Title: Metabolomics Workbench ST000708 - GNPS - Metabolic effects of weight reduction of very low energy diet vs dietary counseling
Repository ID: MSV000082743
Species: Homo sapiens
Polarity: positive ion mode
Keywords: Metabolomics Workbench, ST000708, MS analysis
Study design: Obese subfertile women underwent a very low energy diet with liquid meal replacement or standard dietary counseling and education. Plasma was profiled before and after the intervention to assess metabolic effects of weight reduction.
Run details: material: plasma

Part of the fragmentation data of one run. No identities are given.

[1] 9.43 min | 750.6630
strong (>30%): 750.6682
medium (5-30%): 88.1118 453.3953 477.3933 491.4119 561.4911 575.5044
weak (<5%): 451.3785 463.3774 479.4068 493.4256 505.4359 507.4463 533.4603 535.4763 549.4877 563.5094 577.5188

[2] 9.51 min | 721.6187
strong (>30%): 721.6225
medium (5-30%): 580.5317 580.5663
weak (<5%): 59.0634 59.0738 184.0854 439.3693 451.2180 467.4221 595.3291

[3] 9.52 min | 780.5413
strong (>30%): 597.4907 721.4706 745.6245
medium (5-30%): 59.0609 184.0732 223.0452 474.3321 475.3034 475.3398 551.5043 575.4965 597.5121 715.5801 721.4980 727.5992 744.4780 745.6644 763.6680

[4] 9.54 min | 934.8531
strong (>30%): 623.5031 625.5168 917.7336
medium (5-30%): 337.2773 339.2944 613.4756 615.4962 899.7596 917.6713 917.7826
weak (<5%): 88.1111 184.0818 603.5401 633.4980 635.4547 647.4963 749.4562 931.7785

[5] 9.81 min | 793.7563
strong (>30%): 494.4285 520.4455 521.4566 522.4603 548.4768 550.4923 576.5074
medium (5-30%): 493.4257 495.4412 496.4450 519.4403 547.4720 549.4869 575.5043 604.5341 776.6801
weak (<5%): 578.5189 791.1838

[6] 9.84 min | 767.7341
strong (>30%): 467.4095 468.4137 493.4274 494.4291 496.4454 522.4615 550.4919 578.5236
medium (5-30%): 466.3962 495.4403 521.4581 523.4744 524.4742 549.4882 551.5059 552.5046 577.5141
weak (<5%): 750.6677

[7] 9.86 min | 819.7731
strong (>30%): 520.4442 521.4569 522.4598 547.4731 548.4763 574.4921 576.5076
medium (5-30%): 519.4410 545.4537 546.4603 573.4879 575.5046 601.5181 602.5210 802.7014
weak (<5%): 524.4772 784.6904 817.1130

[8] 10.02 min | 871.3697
strong (>30%): 573.4899 574.4920 575.5042 576.5078 597.4885 598.4931 600.5078 854.7349
medium (5-30%): 261.2213 571.4735 572.4759 599.5050 602.5257 626.5224 836.7242 853.7271 868.9693
weak (<5%): 550.4924

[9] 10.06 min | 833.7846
strong (>30%): 535.4736 536.4766 538.4894 560.4749 561.4871 562.4917 573.4873 574.4922 576.5057 588.5100 816.7145
medium (5-30%): 533.4587 534.4589 537.4877 547.4730 548.4776 559.4727 575.5054

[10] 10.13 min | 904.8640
strong (>30%): 102.1276
weak (<5%): 648.5046 901.8660

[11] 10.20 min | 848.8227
strong (>30%): 549.4853 550.4907 551.4957 574.4905 575.4969 576.5062 577.5122
medium (5-30%): 547.4711 548.4749 552.5068 553.5101 573.4885 578.5203 579.5256 602.5227 603.5276 813.7226 831.7358

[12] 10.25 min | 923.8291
strong (>30%): 575.5051 576.5096 577.5214 578.5247 601.5213 602.5248 604.5399 624.5090 626.5261 650.5257 906.7656
medium (5-30%): 313.2658 339.2914 603.5348 622.4952 623.5050 625.5190 649.5203

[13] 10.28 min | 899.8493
strong (>30%): 576.5087 599.5044 600.5077 601.5200 602.5226 604.5390 626.5240 882.7642
medium (5-30%): 339.2898 575.5050 577.5200 578.5236 598.4933 603.5365 625.5209 628.5394 864.7533 896.9174

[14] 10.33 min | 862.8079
strong (>30%): 563.5021 564.5075 565.5096 575.5028 577.5157 589.5136 603.5301
medium (5-30%): 561.4849 562.4909 566.5226 576.5102 587.5027 588.5074 591.5342 602.5230 604.5381 605.5427 845.7507

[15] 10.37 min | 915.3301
strong (>30%): 610.8757 611.8836 915.3370
medium (5-30%): 612.8871 613.8922
weak (<5%): 609.8693

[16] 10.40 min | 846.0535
strong (>30%): 537.4822 563.5059 573.4903 577.5153 785.6308
medium (5-30%): 369.1284 537.5101 565.5085 575.5100 577.5323 591.5428 603.5182 786.6083 828.8241
weak (<5%): 237.2395 265.2797

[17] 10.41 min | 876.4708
strong (>30%): 575.5045 576.5079 577.5129 578.5225 579.5264 601.5207 602.5237 603.5273 859.7690
medium (5-30%): 604.5397 605.5418 841.7562 873.9947
weak (<5%): 263.2369 264.2401 265.2508 313.2740 858.7616

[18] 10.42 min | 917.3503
strong (>30%): 612.8865 613.8937 917.3486
medium (5-30%): 611.8815 614.8965

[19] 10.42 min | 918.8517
strong (>30%): 613.8926 614.8970
medium (5-30%): 612.8871 615.8948 918.8513
weak (<5%): 88.1131

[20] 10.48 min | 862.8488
strong (>30%): 563.5033 565.5197 575.5042 577.5189 589.5192 603.5359
medium (5-30%): 549.4891 561.4890 591.5345 845.7614 860.0292
weak (<5%): 265.2521 313.2739

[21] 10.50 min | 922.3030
strong (>30%): 922.3079
medium (5-30%): 88.1139
weak (<5%): 89.1169 578.5308 579.5361 601.5173 605.5523 615.8885 616.9030 617.9004 622.5336 623.5068 633.8680 651.5512 856.7478 905.7572 918.9500 919.3287

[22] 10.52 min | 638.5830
strong (>30%): 369.3497
medium (5-30%): 175.1516 243.2103 367.3277 369.3848 638.5833
weak (<5%): 339.2867 603.5604 621.6436

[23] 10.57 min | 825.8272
strong (>30%): 551.5052 552.5089
medium (5-30%): 523.4698 524.4752 580.5412
weak (<5%): 579.5353

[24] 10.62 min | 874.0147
strong (>30%): 574.5009 575.5112 576.5075 577.5300 599.5086 600.4936 601.5273 616.6270
medium (5-30%): 264.2707 576.5382 578.5300 591.4863 591.5162 591.5358 600.5334 603.5198 603.5573 615.6495

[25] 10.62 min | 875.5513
strong (>30%): 575.4971 576.5068 577.5161 578.5228 602.5199 603.5338
medium (5-30%): 551.5176 579.5267 601.5175 601.5414 604.5459 840.7271 858.7685
weak (<5%): 263.2327 265.2557 552.4989 574.4860 604.5644

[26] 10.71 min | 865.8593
strong (>30%): 565.5220 566.5247 577.5204 578.5258 591.5376 592.5408
medium (5-30%): 551.5056 552.5076 563.5044 564.5078 579.5369 580.5417 605.5563 606.5536
weak (<5%): 593.5578 594.5571 848.7870 863.0430

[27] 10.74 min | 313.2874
strong (>30%): 91.0555 149.0233 313.2867
medium (5-30%): 65.0398 121.0298 137.1352 145.1012 147.1159 175.1470 203.1725 205.0845 229.2021 271.1674
weak (<5%): 81.0721 133.0976 149.1303 269.0437 296.1935

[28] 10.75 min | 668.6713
strong (>30%): 369.3538 370.3575 371.3608
weak (<5%): 147.1173 161.1329

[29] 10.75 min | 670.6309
strong (>30%): 370.3596 371.3624 372.3623 670.6335
medium (5-30%): 369.3611 373.3732
weak (<5%): 148.1296 149.1207 151.1451 161.1312 162.1328 163.1352 218.2012 230.1957 285.2540 289.2969 317.3006 373.4068

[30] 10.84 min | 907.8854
strong (>30%): 578.5240 604.5391 605.5445 606.5513 607.5595 608.5645 634.5853
medium (5-30%): 577.5211 579.5271 603.5366 609.5726 610.5758 633.5803 890.8219
weak (<5%): 580.5349 632.5676 904.9447

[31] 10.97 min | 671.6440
strong (>30%): 370.3551 371.3599 372.3613 671.6420
medium (5-30%): 369.3546
weak (<5%): 147.1184 149.1279 161.1336 217.1835 219.2132 234.2296 244.2175 260.2455 303.2302

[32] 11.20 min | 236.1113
strong (>30%): 159.0663
medium (5-30%): 113.0592 158.0152 180.1066 194.1266 218.1425 219.0972 219.1360
weak (<5%): 98.9809 107.0644 152.0995 194.0906 201.0849 219.1130

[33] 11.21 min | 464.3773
strong (>30%): 74.0978 343.0120 447.1163 464.3726
medium (5-30%): 55.0562 73.0480 84.0766 147.0686 149.0238 341.0234 431.0767 431.1001

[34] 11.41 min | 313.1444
strong (>30%): 91.0549 149.0220 313.1436
medium (5-30%): 105.0276 205.0834 269.0392
weak (<5%): 65.0411 187.0276 205.1141 226.9883 239.0683 271.1378

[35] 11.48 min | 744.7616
strong (>30%): 727.7224 744.7698
medium (5-30%): 184.0711 279.2344 447.4887 447.4998 543.6078 603.5504 727.7554
weak (<5%): 71.0854 97.1027 125.1307 184.0863 298.2735 419.3912 464.5299 518.9254 603.5277

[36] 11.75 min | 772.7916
strong (>30%): 475.5246 755.7654 772.7937
medium (5-30%): 492.5480
weak (<5%): 97.1014 111.1168 125.1321 279.2332 298.2737 517.4990 531.5169 571.6201 643.6400

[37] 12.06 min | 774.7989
strong (>30%): 475.5246 774.8085
medium (5-30%): 757.7806
weak (<5%): 97.1017 111.1156 125.1300 139.1440 153.1610 184.0711 237.2531 245.2273 263.2354 281.2490 300.2859 477.5425 492.5569 739.7551 739.7849

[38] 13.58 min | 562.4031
strong (>30%): 88.1129 562.4004

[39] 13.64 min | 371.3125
strong (>30%): 129.0539 371.3146
medium (5-30%): 101.0586 111.0434 147.0640 241.1771 259.1912 267.0023 354.3201 354.3846 355.0727
weak (<5%): 55.0587 59.0613 71.0840 88.1134 102.1344 311.1705 354.3419

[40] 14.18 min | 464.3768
strong (>30%): 74.0979 343.0179 431.0914 447.1209 464.3764
medium (5-30%): 88.1128 207.0339 223.0636 326.9804 341.0119 342.0256 429.0793 429.0986 431.1089
weak (<5%): 147.0622 149.0238 381.1901 381.2129

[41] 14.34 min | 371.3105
strong (>30%): 129.0543 355.0731
medium (5-30%): 57.0720 59.0631 83.0507 88.1137 101.0589 111.0432 147.0647 241.1781 259.1900 266.9887 267.0006 268.2626 354.1671 354.3730
weak (<5%): 259.2064 354.3464

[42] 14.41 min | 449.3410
strong (>30%): 59.0628 449.3445
weak (<5%): 366.1683

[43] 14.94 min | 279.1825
strong (>30%): 98.9759 149.0225 158.9963 159.0326 201.0462
medium (5-30%): 205.0852 219.0542 219.0903
weak (<5%): 54.9882 121.0278 167.0329 173.0511 219.0178

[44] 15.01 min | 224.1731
strong (>30%): 150.0262 163.9671 224.1756
medium (5-30%): 119.9791 122.9410 123.0540 140.0846 141.1387 149.0251 164.1137 164.9849 165.1008 178.0598 182.0607 182.0932 182.1287 182.1646
weak (<5%): 140.1255

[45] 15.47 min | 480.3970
strong (>30%): 88.1129 89.1161 480.3942
medium (5-30%): 445.3640 463.3768
weak (<5%): 90.1190 344.9299 372.9730 414.2617 445.3822

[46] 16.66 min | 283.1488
strong (>30%): 102.9671 114.9610 227.0866 283.1524
medium (5-30%): 96.9509 162.9890 163.0262 171.0229 181.0598 182.0788 223.0474 223.1059
weak (<5%): 139.0123 180.9843 199.1069 223.0817 241.1171 241.1449

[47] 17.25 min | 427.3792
strong (>30%): 185.1155 410.2902 427.3816
medium (5-30%): 121.1003 139.1126 185.1363 262.9840 315.2589 344.9841
weak (<5%): 57.0800 71.0865 88.1116 101.0608 203.1243 297.2459 315.2378

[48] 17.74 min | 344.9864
strong (>30%): 262.9810 344.9843
medium (5-30%): 104.9923 181.0151 328.0114 328.0822
weak (<5%): 98.9842 180.9785 225.0080 285.0584

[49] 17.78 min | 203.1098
strong (>30%): 82.9984 101.0091 143.0549 203.1115
medium (5-30%): 60.0466 101.9504 102.0917 102.1291 143.0191 161.0931 161.9680
weak (<5%): 102.9552 111.0055 142.9812 185.1251

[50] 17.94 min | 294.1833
strong (>30%): 161.0955 203.1058 221.1169 277.1806 294.1812
medium (5-30%): 157.0493 193.0978 210.1248 235.1711 238.1459 252.1359 252.1759 277.1227 277.2198
weak (<5%): 87.0451 131.0860 146.0724 151.0538

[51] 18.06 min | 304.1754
strong (>30%): 113.0594 199.1692 304.1771
medium (5-30%): 98.9746 111.1164 157.0459 158.9599 175.0105 183.9541 200.0966 202.9687 219.0190 231.0789 244.0237 262.9890 269.2113 287.1563 287.2247

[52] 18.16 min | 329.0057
strong (>30%): 98.9842 174.9917 252.9981 329.0059
medium (5-30%): 176.9888 251.0005
weak (<5%): 80.9748 270.1495

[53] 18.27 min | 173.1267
strong (>30%): 89.0358 112.9210 113.9501 131.0802 154.9333
medium (5-30%): 56.9648 70.0714 83.0481 86.0581 102.1067 112.9351 112.9741 113.0576 154.9716 156.0630 156.0860
weak (<5%): 69.9557 155.0772

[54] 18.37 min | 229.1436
strong (>30%): 127.0877 129.0591 169.0623 187.1478
medium (5-30%): 55.0556 101.0654 127.0463 127.9531 128.0706 138.0565 145.0986 155.0815 170.9662 186.8932 187.0139 187.1027 211.1319 212.1363

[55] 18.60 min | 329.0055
strong (>30%): 98.9846 174.9916 252.9974 329.0049
medium (5-30%): 176.9881 251.0021
weak (<5%): 80.9782 224.9930 253.0451 312.1273 312.3259
